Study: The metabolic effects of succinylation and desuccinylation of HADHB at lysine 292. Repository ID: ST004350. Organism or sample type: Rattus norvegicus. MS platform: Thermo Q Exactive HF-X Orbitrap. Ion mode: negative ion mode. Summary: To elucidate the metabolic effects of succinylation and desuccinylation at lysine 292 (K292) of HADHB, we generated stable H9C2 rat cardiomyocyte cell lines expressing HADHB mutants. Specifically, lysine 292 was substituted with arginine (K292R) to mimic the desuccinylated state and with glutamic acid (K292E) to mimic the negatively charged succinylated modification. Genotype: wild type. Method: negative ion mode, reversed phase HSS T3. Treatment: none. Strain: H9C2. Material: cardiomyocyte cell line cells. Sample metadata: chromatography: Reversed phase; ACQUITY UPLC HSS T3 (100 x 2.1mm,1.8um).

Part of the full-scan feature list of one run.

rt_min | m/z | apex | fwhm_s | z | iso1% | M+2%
0.82 | 258.9313 | 9.2e6 | 7 | - | - | -
0.82 | 179.0549 | 7.5e6 | 5 | - | - | -
0.84 | 89.0234 | 7.3e8 | 4 | 1 | 3 | 1
0.84 | 116.9710 | 1.7e8 | 13 | 1 | 2 | 35
0.84 | 88.0393 | 2.3e7 | 11 | - | - | -
0.84 | 125.0001 | 1.2e7 | 8 | - | - | -
0.84 | 374.8513 | 8.3e6 | 13 | - | - | -
0.84 | 372.8510 | 7.7e6 | 11 | - | - | -
0.84 | 236.8836 | 7.3e6 | 13 | - | - | -
0.85 | 292.8439 | 3.0e7 | 14 | - | - | -
0.85 | 234.8867 | 2.2e7 | 13 | - | - | -
0.85 | 236.9308 | 9.5e6 | 12 | - | - | -
0.86 | 294.8418 | 1.6e7 | 14 | - | - | -
0.87 | 117.0179 | 1.1e7 | 5 | - | - | -
0.90 | 94.9892 | 7.5e6 | 13 | - | - | -
0.95 | 171.0270 | 1.4e7 | 3 | - | - | -
0.95 | 198.9746 | 1.3e7 | 4 | - | - | -
0.95 | 280.9778 | 1.2e7 | 3 | - | - | -
0.95 | 338.9365 | 1.1e7 | 3 | - | - | -
0.96 | 141.0155 | 2.1e8 | 4 | 1 | 4 | -
0.96 | 116.0704 | 5.6e7 | 4 | 1 | 6 | -
0.96 | 114.0551 | 3.0e7 | 3 | - | - | -
0.96 | 179.0547 | 2.7e7 | 3 | - | - | -
0.96 | 223.0185 | 2.1e7 | 3 | - | - | -
0.96 | 319.0934 | 2.0e7 | 2 | - | - | -
0.96 | 178.9721 | 1.9e7 | 13 | - | - | -
0.96 | 119.0337 | 1.7e7 | 4 | - | - | -
0.96 | 305.0220 | 1.4e7 | 2 | - | - | -
0.96 | 239.0764 | 1.4e7 | 3 | - | - | -
0.96 | 176.0087 | 1.3e7 | 4 | - | - | -
0.96 | 101.0232 | 1.2e7 | 5 | - | - | -
0.96 | 113.0234 | 9.4e6 | 3 | - | - | -
0.96 | 104.0342 | 7.7e6 | 4 | - | - | -
0.97 | 237.0913 | 4.3e8 | 4 | 1 | 9 | 4
0.97 | 124.0061 | 6.1e7 | 4 | 1 | 2 | 4
0.97 | 118.0500 | 5.4e7 | 4 | 1 | 4 | -
0.97 | 145.0608 | 2.4e7 | 4 | - | - | -
0.97 | 139.9835 | 1.0e7 | 4 | - | - | -
0.97 | 497.1729 | 9.4e6 | 3 | - | - | -
0.97 | 417.1528 | 8.8e6 | 3 | - | - | -
0.99 | 215.0323 | 5.4e8 | 5 | 1 | 6 | 32
0.99 | 146.0448 | 1.3e8 | 4 | 1 | 6 | -
0.99 | 160.8413 | 8.3e7 | 3 | - | - | -
0.99 | 162.8382 | 7.9e7 | 3 | - | - | -
0.99 | 277.0333 | 2.8e7 | 3 | - | - | -
0.99 | 164.8352 | 2.7e7 | 3 | - | - | -
0.99 | 132.0294 | 1.8e7 | 4 | - | - | -
0.99 | 335.0683 | 1.6e7 | 3 | - | - | -
0.99 | 357.0484 | 1.5e7 | 4 | - | - | -
0.99 | 130.0609 | 8.7e6 | 5 | - | - | -
1.00 | 78.9580 | 9.4e7 | 5 | - | - | -
1.00 | 418.1099 | 1.3e7 | 7 | 1 | 18 | 31
1.00 | 256.0593 | 9.5e6 | 6 | - | - | -
1.00 | 195.0514 | 8.9e6 | 4 | - | - | -
1.00 | 415.0071 | 7.5e6 | 4 | - | - | -
1.01 | 92.9269 | 2.7e8 | 7 | - | - | -
1.01 | 154.9273 | 1.0e8 | 9 | - | - | -
1.01 | 132.9454 | 6.7e7 | 9 | - | - | -
1.01 | 156.9245 | 3.4e7 | 9 | - | - | -
1.01 | 152.8828 | 2.6e7 | 7 | - | - | -
1.01 | 150.8854 | 2.6e7 | 7 | - | - | -
1.01 | 212.8856 | 2.5e7 | 8 | - | - | -
1.01 | 134.9423 | 2.4e7 | 9 | - | - | -
1.01 | 272.8418 | 1.8e7 | 8 | - | - | -
1.01 | 270.8450 | 1.6e7 | 8 | - | - | -
1.01 | 210.8413 | 1.3e7 | 7 | - | - | -
1.01 | 108.9009 | 9.9e6 | 7 | - | - | -
1.01 | 332.8440 | 8.9e6 | 10 | - | - | -
1.01 | 212.8389 | 7.7e6 | 7 | - | - | -
1.02 | 197.8077 | 1.5e7 | 10 | - | - | -
1.02 | 214.8834 | 1.5e7 | 9 | - | - | -
1.02 | 274.8866 | 1.2e7 | 9 | - | - | -
1.02 | 330.8000 | 1.2e7 | 8 | - | - | -
1.02 | 195.8101 | 1.2e7 | 8 | - | - | -
1.04 | 328.8035 | 9.2e6 | 8 | - | - | -
1.06 | 110.9843 | 1.1e7 | 11 | - | - | -
1.06 | 199.8044 | 7.7e6 | 8 | - | - | -
1.06 | 197.0216 | 7.5e6 | 10 | - | - | -
1.10 | 229.0483 | 8.9e6 | 6 | - | - | -
1.11 | 133.0129 | 3.6e7 | 5 | - | - | -
1.11 | 134.8935 | 7.8e6 | 8 | - | - | -
1.12 | 96.9686 | 1.3e9 | 6 | 1 | 0 | 1
1.12 | 216.9270 | 3.8e7 | 10 | - | - | -
1.12 | 336.8867 | 1.6e7 | 4 | - | - | -
1.12 | 273.0377 | 1.4e7 | 5 | - | - | -
1.12 | 314.9041 | 1.2e7 | 4 | - | - | -
1.12 | 259.0213 | 9.0e6 | 6 | - | - | -
1.12 | 249.0393 | 8.7e6 | 5 | - | - | -
1.12 | 456.8436 | 8.2e6 | 4 | - | - | -
1.12 | 246.0203 | 7.5e6 | 4 | - | - | -
1.14 | 78.9580 | 1.9e8 | 5 | - | - | -
1.14 | 194.9452 | 8.2e7 | 5 | - | - | -
1.14 | 148.0425 | 6.2e7 | 4 | 1 | 7 | 3
1.14 | 151.0617 | 5.9e7 | 4 | - | - | -
1.14 | 302.5328 | 3.3e7 | 3 | - | - | -
1.14 | 305.0683 | 2.6e7 | 4 | 2 | 19 | -
1.14 | 176.9349 | 2.5e7 | 5 | - | - | -
1.14 | 125.0001 | 1.7e7 | 9 | - | - | -
1.14 | 565.0441 | 1.7e7 | 4 | - | - | -
1.14 | 112.0391 | 1.5e7 | 4 | - | - | -
1.14 | 402.0103 | 1.1e7 | 4 | - | - | -
1.15 | 306.0755 | 2.9e8 | 4 | 1 | 11 | 4
1.15 | 195.0441 | 2.9e8 | 4 | 1 | 7 | 1
1.15 | 96.9589 | 2.7e8 | 4 | - | - | -
1.15 | 426.0214 | 1.6e8 | 4 | 1 | 12 | 4
1.15 | 346.0536 | 1.2e8 | 4 | 1 | 10 | -
1.15 | 87.0077 | 1.2e8 | 4 | 1 | 3 | 9
1.15 | 191.0185 | 1.0e8 | 4 | 1 | 6 | -
1.15 | 112.9363 | 6.7e7 | 4 | - | - | -
1.15 | 199.0365 | 6.5e7 | 4 | - | - | -
1.15 | 402.9938 | 5.3e7 | 4 | 1 | 11 | -
1.15 | 134.0461 | 4.8e7 | 4 | - | - | -
1.15 | 611.1450 | 4.5e7 | 4 | 1 | 24 | 20
1.15 | 540.0514 | 3.6e7 | 4 | 1 | 17 | -
1.15 | 606.0757 | 3.4e7 | 4 | 1 | 25 | -
1.15 | 187.0003 | 2.4e7 | 7 | - | - | -
1.15 | 662.1018 | 2.2e7 | 4 | - | - | -
1.15 | 278.0432 | 2.1e7 | 4 | - | - | -
1.15 | 216.0433 | 1.8e7 | 4 | 1 | 15 | -
1.15 | 145.0130 | 1.5e7 | 4 | - | - | -
1.15 | 404.0522 | 1.4e7 | 4 | - | - | -
1.15 | 760.0808 | 1.3e7 | 4 | - | - | -
1.15 | 111.0187 | 1.2e7 | 4 | - | - | -
1.15 | 444.0324 | 1.1e7 | 3 | - | - | -
1.15 | 167.0204 | 1.1e7 | 4 | - | - | -
1.15 | 323.0273 | 1.0e7 | 4 | - | - | -
1.15 | 442.0153 | 1.0e7 | 4 | - | - | -
1.15 | 272.0885 | 1.0e7 | 4 | - | - | -
1.15 | 184.9852 | 9.7e6 | 4 | - | - | -
1.15 | 194.0381 | 9.6e6 | 4 | - | - | -
1.15 | 98.9548 | 9.2e6 | 4 | - | - | -
1.15 | 189.0329 | 8.3e6 | 4 | - | - | -
1.15 | 114.9319 | 8.0e6 | 4 | - | - | -
1.15 | 170.0229 | 7.9e6 | 4 | - | - | -
1.16 | 89.0233 | 1.6e9 | 7 | 1 | 3 | 1
1.16 | 128.0340 | 1.3e9 | 5 | 1 | 6 | 1
1.16 | 180.0658 | 2.8e8 | 4 | 1 | 9 | -
1.16 | 279.0388 | 8.0e7 | 4 | 1 | 10 | 31
1.16 | 151.0248 | 4.6e7 | 4 | - | - | -
1.16 | 226.0117 | 4.4e7 | 4 | - | - | -
1.16 | 243.0617 | 2.3e7 | 4 | - | - | -
1.16 | 257.0776 | 1.3e7 | 3 | - | - | -
1.16 | 122.0236 | 1.1e7 | 4 | - | - | -
1.16 | 328.0592 | 9.2e6 | 4 | - | - | -
1.16 | 265.0309 | 7.6e6 | 3 | - | - | -
1.16 | 372.1045 | 7.4e6 | 4 | - | - | -
1.17 | 168.0460 | 1.8e8 | 5 | 1 | 9 | -
1.17 | 116.0704 | 3.0e7 | 34 | - | - | -
1.17 | 164.0111 | 2.1e7 | 6 | - | - | -
1.17 | 266.0223 | 2.1e7 | 6 | 1 | 15 | -
1.17 | 204.0223 | 1.5e7 | 5 | - | - | -
1.17 | 238.0250 | 7.4e6 | 5 | - | - | -
1.20 | 185.9927 | 1.1e7 | 6 | - | - | -
1.21 | 130.0862 | 1.0e9 | 8 | 1 | 6 | -
1.21 | 137.1301 | 2.4e8 | 6 | 1 | 6 | -
1.21 | 89.0279 | 1.9e7 | 7 | - | - | -
1.21 | 114.0551 | 1.8e7 | 142 | - | - | -
1.21 | 89.0308 | 7.9e6 | 3 | - | - | -
1.22 | 88.0393 | 2.8e7 | 19 | - | - | -
1.22 | 116.9276 | 1.3e7 | 43 | - | - | -
1.23 | 292.1404 | 1.0e7 | 12 | 1 | 16 | -
1.26 | 87.0078 | 1.9e7 | 4 | - | - | -
1.31 | 180.0658 | 6.9e7 | 3 | 1 | 11 | -
1.32 | 279.0389 | 1.1e7 | 4 | - | - | -
1.33 | 117.0180 | 4.9e7 | 14 | 1 | 4 | -
1.33 | 87.0078 | 1.4e7 | 10 | - | - | -
1.33 | 282.0835 | 7.6e6 | 9 | - | - | -
1.35 | 218.1029 | 1.2e7 | 16 | 1 | 10 | -
1.35 | 188.0451 | 1.1e7 | 14 | 1 | 8 | 31
1.35 | 161.0443 | 9.4e6 | 22 | - | - | -
1.35 | 212.0891 | 8.7e6 | 11 | - | - | -
1.37 | 219.0761 | 8.6e6 | 7 | 1 | 15 | -
1.38 | 103.0389 | 2.0e7 | 15 | - | - | -
1.46 | 178.9721 | 1.0e7 | 17 | - | - | -
1.46 | 116.9711 | 9.6e6 | 17 | - | - | -
1.50 | 115.0390 | 3.8e8 | 11 | 1 | 6 | 1
1.50 | 365.1354 | 1.2e7 | 8 | 1 | 18 | -
1.51 | 326.1094 | 2.4e7 | 8 | 1 | 14 | -
1.52 | 302.0644 | 7.7e7 | 9 | 1 | 13 | 34
1.52 | 134.0463 | 3.6e7 | 8 | 1 | 5 | -
1.71 | 88.0395 | 1.7e7 | 6 | - | - | -
1.71 | 94.9241 | 8.3e6 | 66 | - | - | -
1.72 | 200.0470 | 1.1e7 | 10 | 1 | 11 | 30
1.73 | 329.1494 | 1.1e7 | 7 | 1 | 28 | -
1.73 | 180.0659 | 1.0e7 | 10 | - | - | -
1.75 | 164.0710 | 1.0e9 | 10 | 1 | 10 | 1
1.75 | 351.1328 | 4.2e7 | 8 | 1 | 22 | 3
1.75 | 222.0297 | 3.3e7 | 14 | 1 | 10 | 34
1.75 | 147.0437 | 2.6e7 | 10 | 1 | 9 | 3
1.75 | 284.0299 | 2.0e7 | 14 | 1 | 11 | -
1.75 | 262.0476 | 1.3e7 | 12 | 1 | 11 | -
1.80 | 246.0745 | 1.8e7 | 28 | 1 | 12 | -
1.82 | 117.0546 | 2.0e7 | 13 | 1 | 7 | -
1.97 | 88.0393 | 1.9e7 | 23 | - | - | -
1.98 | 218.1028 | 3.2e8 | 9 | - | - | -
1.98 | 316.0799 | 1.7e7 | 9 | 1 | 11 | -
1.98 | 87.0078 | 1.4e7 | 13 | - | - | -
1.98 | 505.9879 | 9.9e6 | 48 | - | - | -
1.98 | 686.1379 | 9.1e6 | 8 | 1 | 27 | 10
1.99 | 254.0800 | 1.9e7 | 9 | 1 | 12 | 33
1.99 | 338.0613 | 1.0e7 | 10 | 1 | 12 | -
2.02 | 219.1057 | 3.2e7 | 9 | 1 | 13 | -
2.02 | 276.0605 | 1.3e7 | 10 | 1 | 10 | 32
2.02 | 146.0810 | 7.3e6 | 9 | 1 | 8 | -
2.03 | 300.1069 | 8.2e6 | 10 | 1 | 11 | -
2.04 | 178.9722 | 7.7e6 | 24 | - | - | -
2.08 | 87.0078 | 1.3e7 | 7 | - | - | -
2.17 | 179.0380 | 7.8e6 | 16 | - | - | -
2.19 | 87.0078 | 1.2e7 | 4 | - | - | -
2.19 | 290.1167 | 7.6e6 | 8 | 1 | 16 | -
2.21 | 266.0712 | 1.5e7 | 7 | 1 | 12 | 30
2.21 | 328.0725 | 8.1e6 | 7 | 1 | 10 | -
2.21 | 439.2149 | 7.6e6 | 4 | 1 | 28 | -
2.22 | 208.1137 | 2.7e8 | 6 | 1 | 12 | 1
2.22 | 207.1070 | 2.0e7 | 6 | - | - | -
2.22 | 88.0393 | 1.7e7 | 32 | - | - | -
2.22 | 244.0893 | 8.7e6 | 5 | 1 | 15 | 32
2.23 | 412.2025 | 2.0e7 | 4 | 1 | 20 | -
2.23 | 434.1841 | 1.8e7 | 5 | 1 | 30 | -
2.24 | 203.0822 | 5.0e8 | 5 | 1 | 12 | 1
2.24 | 261.0411 | 2.6e7 | 7 | 1 | 11 | 34
2.24 | 116.0496 | 2.3e7 | 5 | - | - | -
2.24 | 429.1537 | 2.1e7 | 4 | 1 | 26 | -
2.24 | 407.1732 | 1.7e7 | 4 | 1 | 25 | -
2.24 | 323.0403 | 1.6e7 | 6 | 1 | 10 | -
2.24 | 239.0592 | 1.5e7 | 6 | 1 | 13 | 30
2.24 | 301.0581 | 1.5e7 | 5 | 1 | 13 | -
2.24 | 142.0648 | 7.3e6 | 5 | - | - | -
2.26 | 285.0851 | 1.2e7 | 12 | - | - | -
2.33 | 198.0319 | 1.8e8 | 5 | 1 | 9 | 33
2.33 | 87.0078 | 1.4e7 | 13 | - | - | -
2.33 | 174.0585 | 9.4e6 | 4 | 1 | 10 | -
2.33 | 255.9910 | 7.3e6 | 5 | - | - | -
2.33 | 280.0349 | 7.3e6 | 6 | 1 | 12 | 36
2.35 | 492.6989 | 8.7e6 | 5 | 2 | 52 | -
2.37 | 181.0496 | 2.0e7 | 11 | 1 | 10 | -
2.38 | 728.1548 | 8.4e6 | 7 | 1 | 28 | -
2.40 | 129.0633 | 1.5e7 | 8 | - | - | -
2.42 | 89.0234 | 1.2e8 | 8 | - | - | -
2.42 | 101.0232 | 2.6e7 | 268 | 1 | 6 | -
2.43 | 219.5625 | 3.8e7 | 7 | 2 | 26 | -
2.43 | 440.1306 | 3.2e7 | 7 | 1 | 23 | 3
2.43 | 462.1143 | 8.1e6 | 6 | 1 | 23 | -
2.48 | 167.0194 | 1.4e7 | 7 | - | - | -
2.50 | 83.0240 | 7.5e6 | 3 | - | - | -
2.52 | 87.0078 | 1.3e7 | 16 | - | - | -
2.53 | 89.0234 | 1.1e8 | 29 | - | - | -
2.54 | 187.0137 | 1.1e7 | 17 | - | - | -
2.55 | 129.0547 | 1.8e9 | 18 | 1 | 7 | 1
2.55 | 101.0597 | 1.7e7 | 8 | 1 | 10 | -
2.55 | 211.0582 | 1.6e7 | 17 | 1 | 11 | -
2.63 | 178.9721 | 8.4e6 | 65 | - | - | -
2.64 | 134.0460 | 6.1e7 | 6 | 1 | 6 | -
2.64 | 332.0597 | 5.4e7 | 5 | 1 | 13 | 37
2.64 | 356.1014 | 3.9e7 | 5 | 1 | 18 | 5
2.64 | 296.0821 | 1.3e7 | 5 | 1 | 13 | -
2.65 | 116.9711 | 8.2e6 | 63 | - | - | -
2.67 | 141.0156 | 5.2e7 | 77 | - | - | -
2.76 | 88.0393 | 1.3e7 | 6 | - | - | -
2.88 | 88.0393 | 1.3e7 | 14 | - | - | -
2.89 | 352.1311 | 9.2e6 | 6 | 1 | 27 | -
2.93 | 178.0502 | 5.3e7 | 7 | 1 | 13 | -
2.96 | 87.0078 | 1.3e7 | 17 | - | - | -
3.02 | 87.0440 | 1.9e7 | 4 | - | - | -
3.06 | 89.0234 | 9.4e7 | 11 | - | - | -
3.06 | 87.0440 | 2.4e7 | 5 | 1 | 5 | -
3.06 | 87.0078 | 1.2e7 | 8 | - | - | -
3.16 | 231.0693 | 3.4e7 | 9 | 1 | 11 | 4
3.21 | 238.1076 | 9.4e6 | 6 | 1 | 15 | -
3.24 | 479.1941 | 2.2e7 | 6 | 1 | 28 | 7
3.24 | 88.0393 | 1.2e7 | 19 | - | - | -
3.27 | 192.0656 | 4.6e7 | 7 | 1 | 10 | 1
3.28 | 89.0234 | 8.9e7 | 5 | - | - | -
3.28 | 131.0705 | 3.6e7 | 10 | 1 | 7 | -
3.29 | 231.0806 | 8.5e6 | 6 | 1 | 13 | 5
3.34 | 209.0451 | 1.0e7 | 8 | 1 | 12 | -
3.36 | 89.0234 | 9.0e7 | 20 | - | - | -
3.36 | 186.1126 | 1.4e7 | 5 | 1 | 10 | -
3.41 | 379.0839 | 1.6e7 | 10 | 2 | 37 | -
3.42 | 274.1115 | 4.7e7 | 5 | 1 | 12 | 4
3.42 | 196.1340 | 8.0e6 | 5 | - | - | -
3.43 | 121.0284 | 3.2e7 | 8 | 1 | 7 | -
3.45 | 479.1937 | 2.1e7 | 6 | 1 | 32 | 9
3.47 | 87.0078 | 1.4e7 | 31 | - | - | -
3.51 | 449.0770 | 2.1e7 | 11 | 1 | 22 | -
3.52 | 373.0825 | 3.0e7 | 14 | 1 | 23 | 6
3.52 | 471.0613 | 7.8e6 | 16 | 1 | 22 | -
3.53 | 137.0707 | 1.2e7 | 9 | - | - | -
3.53 | 329.0948 | 1.2e7 | 13 | 1 | 19 | -
3.54 | 307.1118 | 1.3e9 | 10 | 1 | 17 | 4
3.54 | 229.1339 | 3.1e8 | 9 | 1 | 15 | 1
3.54 | 351.1010 | 9.9e7 | 10 | 1 | 19 | 5
3.54 | 703.2071 | 6.2e7 | 7 | 1 | 34 | 19
3.54 | 273.1249 | 3.3e7 | 9 | 1 | 17 | 2
3.54 | 725.1892 | 1.8e7 | 9 | 1 | 36 | 17
3.54 | 76.7767 | 9.3e6 | 10 | - | - | -
3.54 | 171.0654 | 7.9e6 | 9 | - | - | -
3.59 | 173.0813 | 1.4e7 | 10 | 1 | 8 | -
3.62 | 165.0545 | 7.8e6 | 7 | 1 | 11 | -
3.67 | 89.0234 | 8.3e7 | 33 | - | - | -
3.69 | 159.1015 | 7.7e6 | 6 | 1 | 11 | -
3.72 | 151.0387 | 1.7e7 | 6 | 1 | 9 | -
3.72 | 501.1783 | 8.2e6 | 5 | 1 | 30 | 12
3.73 | 187.0059 | 1.9e7 | 11 | 1 | 8 | 6
3.77 | 438.1348 | 9.9e6 | 8 | 1 | 24 | 7
3.79 | 137.0233 | 2.3e7 | 10 | 1 | 8 | -
3.91 | 119.0337 | 5.4e7 | 317 | - | - | -
3.91 | 371.0601 | 3.6e7 | 10 | 1 | 20 | 4
3.93 | 661.1695 | 7.8e6 | 5 | 1 | 34 | 16
3.94 | 343.0874 | 2.1e7 | 7 | 1 | 19 | 45
3.94 | 615.2278 | 9.0e6 | 5 | 1 | 39 | 13
3.96 | 101.0597 | 2.0e7 | 7 | 1 | 6 | -
3.96 | 405.0870 | 1.2e7 | 7 | 1 | 21 | 9
3.96 | 157.0860 | 1.0e7 | 59 | - | - | -
3.96 | 389.1156 | 9.2e6 | 7 | 1 | 18 | -
4.02 | 353.0479 | 6.4e8 | 10 | 1 | 21 | 4
4.02 | 375.0311 | 1.3e7 | 11 | 1 | 24 | -
4.02 | 729.0839 | 8.2e6 | 8 | 1 | 42 | -
4.02 | 411.0062 | 8.2e6 | 11 | 1 | 21 | 40
4.09 | 278.9890 | 1.9e8 | 7 | 1 | 14 | 9
4.09 | 232.9837 | 2.5e7 | 6 | 1 | 13 | 13
4.11 | 234.9999 | 2.9e8 | 7 | 1 | 11 | 10
4.11 | 150.0010 | 2.5e7 | 7 | - | - | -
4.11 | 174.9965 | 1.4e7 | 7 | 1 | 10 | 6
4.12 | 241.0718 | 6.5e7 | 5 | 1 | 11 | -
4.13 | 165.0398 | 2.0e8 | 5 | - | - | -
4.13 | 225.0616 | 1.3e8 | 5 | - | - | -
4.13 | 149.0086 | 2.1e7 | 5 | - | - | -
4.13 | 226.0614 | 1.5e7 | 5 | - | - | -
4.13 | 166.0396 | 1.5e7 | 5 | 1 | 10 | -
4.13 | 167.0368 | 1.3e7 | 5 | - | - | -
4.13 | 201.0170 | 8.8e6 | 5 | - | - | -
4.13 | 227.0566 | 8.7e6 | 5 | - | - | -
4.14 | 187.0964 | 8.3e7 | 7 | 1 | 10 | -
4.14 | 331.1326 | 8.6e6 | 6 | 1 | 15 | -
4.16 | 87.0078 | 1.4e7 | 25 | - | - | -
4.16 | 292.1082 | 1.2e7 | 5 | 1 | 21 | -
4.16 | 183.1023 | 9.5e6 | 5 | - | - | -
4.17 | 78.9580 | 1.5e7 | 32 | - | - | -
4.18 | 126.0599 | 2.2e9 | 7 | 1 | 8 | -
4.18 | 275.1104 | 3.7e7 | 6 | 1 | 14 | -
4.18 | 208.0635 | 3.0e7 | 9 | 1 | 11 | -
4.19 | 125.0533 | 9.0e7 | 7 | - | - | -
4.19 | 144.0443 | 8.4e6 | 6 | - | - | -
4.21 | 454.1093 | 6.5e7 | 7 | 1 | 24 | 10
4.21 | 184.0182 | 1.2e7 | 7 | 1 | 10 | -
4.22 | 121.0284 | 2.1e8 | 7 | 1 | 8 | -
4.22 | 270.0787 | 7.7e6 | 5 | 1 | 19 | -
4.26 | 175.0965 | 8.5e6 | 7 | - | - | -
4.27 | 288.1271 | 7.5e6 | 5 | 1 | 18 | -
4.28 | 173.1169 | 9.1e6 | 5 | 1 | 10 | -
4.29 | 155.0703 | 7.8e6 | 7 | 1 | 9 | -
4.32 | 223.0277 | 3.6e7 | 5 | - | - | -
4.32 | 241.0379 | 1.4e7 | 5 | 1 | 19 | 9
4.32 | 277.0157 | 7.9e6 | 5 | 1 | 18 | 30
4.39 | 112.9846 | 2.8e7 | 28 | - | - | -
4.43 | 329.1909 | 6.2e7 | 5 | 1 | 19 | 5
4.43 | 183.1022 | 1.2e7 | 6 | 1 | 10 | -
4.44 | 87.0078 | 1.2e7 | 18 | - | - | -
4.46 | 506.6908 | 8.9e6 | 5 | 2 | 50 | -
4.48 | 88.0393 | 1.1e7 | 5 | - | - | -
4.49 | 182.9880 | 4.5e7 | 22 | 1 | 4 | -
4.51 | 221.0809 | 4.3e7 | 4 | 1 | 13 | 2
4.56 | 150.0009 | 1.5e9 | 4 | 1 | 8 | 5
4.56 | 232.0035 | 1.0e7 | 5 | 1 | 14 | -
4.57 | 138.0188 | 6.8e7 | 4 | 1 | 7 | -
4.58 | 223.0276 | 5.3e7 | 5 | - | - | -
4.58 | 241.0377 | 1.9e7 | 5 | 1 | 18 | 11
4.58 | 224.0278 | 8.1e6 | 5 | - | - | -
4.62 | 87.0078 | 1.2e7 | 7 | - | - | -
4.62 | 78.9580 | 1.2e7 | 33 | - | - | -
4.63 | 89.0234 | 7.2e7 | 21 | - | - | -
4.63 | 183.1022 | 1.6e7 | 5 | 1 | 9 | -
4.63 | 88.0393 | 1.1e7 | 9 | - | - | -
4.63 | 159.1014 | 9.2e6 | 4 | - | - | -
4.66 | 201.1129 | 1.6e7 | 5 | 1 | 11 | -
4.66 | 317.0148 | 9.3e6 | 12 | 1 | 13 | 9
4.69 | 171.1015 | 6.7e7 | 13 | 1 | 10 | 1
4.69 | 302.1433 | 1.8e7 | 4 | 1 | 17 | -
4.71 | 192.0485 | 9.3e7 | 6 | 1 | 12 | 5
4.71 | 333.0917 | 7.8e7 | 7 | 1 | 18 | 4
4.71 | 289.1007 | 2.0e7 | 6 | 1 | 18 | 3
4.73 | 88.0393 | 1.1e7 | 8 | - | - | -
4.82 | 228.1596 | 1.8e7 | 4 | 1 | 11 | -
4.82 | 470.1408 | 1.2e7 | 4 | 1 | 24 | 10
4.83 | 173.1170 | 1.0e7 | 4 | 1 | 11 | -
4.86 | 365.1167 | 2.4e7 | 4 | 1 | 18 | 5
4.87 | 126.1444 | 3.7e8 | 4 | 1 | 6 | 1
4.87 | 125.1382 | 7.1e7 | 4 | - | - | -
4.87 | 208.1476 | 7.5e6 | 5 | - | - | -
4.91 | 183.0041 | 6.4e7 | 6 | 1 | 7 | 2
4.91 | 115.0754 | 3.6e7 | 5 | 1 | 6 | -
4.91 | 149.0597 | 1.2e7 | 5 | 1 | 11 | -
4.91 | 135.0441 | 7.8e6 | 8 | 1 | 9 | -
4.97 | 89.0234 | 6.8e7 | 5 | - | - | -
5.01 | 197.1181 | 3.3e7 | 8 | 1 | 12 | -
5.02 | 169.0856 | 1.2e7 | 5 | 1 | 10 | -
5.03 | 89.0234 | 6.9e7 | 23 | - | - | -
5.03 | 88.0393 | 1.1e7 | 8 | - | - | -
5.04 | 152.0340 | 8.0e6 | 5 | 1 | 6 | -
